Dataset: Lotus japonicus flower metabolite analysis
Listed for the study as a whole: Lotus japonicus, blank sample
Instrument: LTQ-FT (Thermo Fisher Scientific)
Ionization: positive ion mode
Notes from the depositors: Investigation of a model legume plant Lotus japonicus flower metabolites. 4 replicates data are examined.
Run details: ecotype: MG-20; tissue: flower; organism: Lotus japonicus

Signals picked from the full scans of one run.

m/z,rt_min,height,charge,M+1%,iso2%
493.135,26.83,8.1e4,-,-,-
1237.626,26.83,6.9e4,1,57,-
1083.302,26.85,2.9e4,-,-,-
621.281,26.85,2.8e4,-,-,-
886.364,26.85,2.1e4,-,-,-
224.186,26.85,1.9e4,-,-,-
1239.605,26.86,4.2e4,1,74,-
781.160,26.86,2.6e4,-,-,-
349.185,26.87,4.3e4,-,-,-
770.346,26.88,5.3e4,-,-,-
463.124,26.88,3.9e4,-,-,-
295.267,26.88,3.7e4,-,-,-
652.225,26.88,3.6e4,-,-,-
416.283,26.89,3.4e4,-,-,-
533.257,26.89,2.8e4,-,-,-
311.076,26.89,3.3e4,-,-,-
465.103,26.89,3.0e4,-,-,-
898.408,26.89,2.4e4,-,-,-
277.140,26.89,2.1e4,-,-,-
881.382,26.89,1.8e4,-,-,-
815.278,26.89,1.3e4,-,-,-
301.139,26.90,3.7e4,-,-,-
1107.562,26.91,1.0e5,1,59,26
356.192,26.91,1.6e4,-,-,-
874.308,26.91,1.5e4,-,-,-
250.210,26.92,4.0e4,-,-,-
528.302,26.92,4.9e4,-,-,-
252.217,26.92,4.2e4,-,-,-
1042.394,26.92,3.2e4,-,-,-
447.129,26.92,2.2e4,-,-,-
448.218,26.92,1.9e4,-,-,-
609.182,26.92,1.9e4,-,-,-
643.127,26.92,1.5e4,-,-,-
307.186,26.94,1.8e4,-,-,-
1007.358,26.94,1.6e4,-,-,-
698.324,26.95,6.2e4,1,34,-
577.156,26.95,1.4e4,-,-,-
344.227,26.97,1.4e5,-,-,-
638.172,26.97,3.0e4,-,-,-
570.313,26.98,2.5e4,-,-,-
249.206,26.98,7.4e4,-,-,-
472.276,26.98,3.4e4,-,-,-
262.129,27.00,2.6e4,-,-,-
391.285,27.00,2.0e4,-,-,-
494.166,27.01,2.2e4,-,-,-
252.217,27.03,8.7e4,-,-,-
629.231,27.03,1.4e5,1,29,-
612.204,27.03,1.1e5,1,29,-
449.100,27.03,8.8e4,1,22,-
888.324,27.03,3.2e4,1,47,-
914.237,27.04,8.9e4,1,49,-
919.192,27.04,7.6e4,1,37,-
471.090,27.04,6.5e4,1,24,-
1423.642,27.04,5.1e4,1,73,-
634.186,27.04,2.2e4,-,-,-
294.260,27.04,1.7e4,-,-,-
333.116,27.04,1.4e4,-,-,-
804.387,27.06,1.3e5,1,38,-
317.066,27.06,1.7e4,-,-,-
541.214,27.07,3.1e4,-,-,-
809.342,27.07,2.5e4,-,-,-
787.361,27.09,5.7e4,-,-,-
436.290,27.09,1.4e4,-,-,-
301.139,27.10,3.9e4,-,-,-
582.349,27.11,1.5e4,-,-,-
249.206,27.14,7.8e4,-,-,-
894.377,27.14,6.9e4,1,49,-
859.340,27.14,5.4e4,1,64,-
609.182,27.14,2.7e4,-,-,-
388.254,27.15,8.8e4,-,-,-
570.240,27.15,8.2e4,-,-,-
224.186,27.15,1.8e4,-,-,-
695.293,27.17,1.8e4,-,-,-
989.332,27.17,1.7e4,-,-,-
261.129,27.18,1.2e5,-,-,-
279.156,27.18,5.7e4,-,-,-
967.346,27.18,1.2e5,1,50,-
343.175,27.20,9.0e4,-,-,-
624.230,27.20,3.3e4,-,-,-
465.103,27.20,2.5e4,-,-,-
572.329,27.20,2.0e4,-,-,-
984.373,27.20,1.5e4,-,-,-
416.285,27.21,1.4e4,-,-,-
391.284,27.21,2.0e4,-,-,-
607.203,27.21,1.4e4,-,-,-
732.331,27.23,2.2e4,-,-,-
266.233,27.23,1.0e5,-,-,-
678.150,27.23,2.3e4,-,-,-
1143.558,27.23,1.5e4,-,-,-
262.128,27.24,2.3e4,-,-,-
378.249,27.24,2.0e4,-,-,-
344.179,27.24,1.9e4,-,-,-
518.260,27.24,1.7e4,-,-,-
305.156,27.26,9.2e4,-,-,-
582.276,27.26,6.1e4,1,28,-
224.186,27.29,2.1e4,-,-,-
283.175,27.29,1.7e4,-,-,-
372.261,27.33,9.8e4,-,-,-
295.268,27.35,8.5e4,-,-,-
416.284,27.35,3.3e4,-,-,-
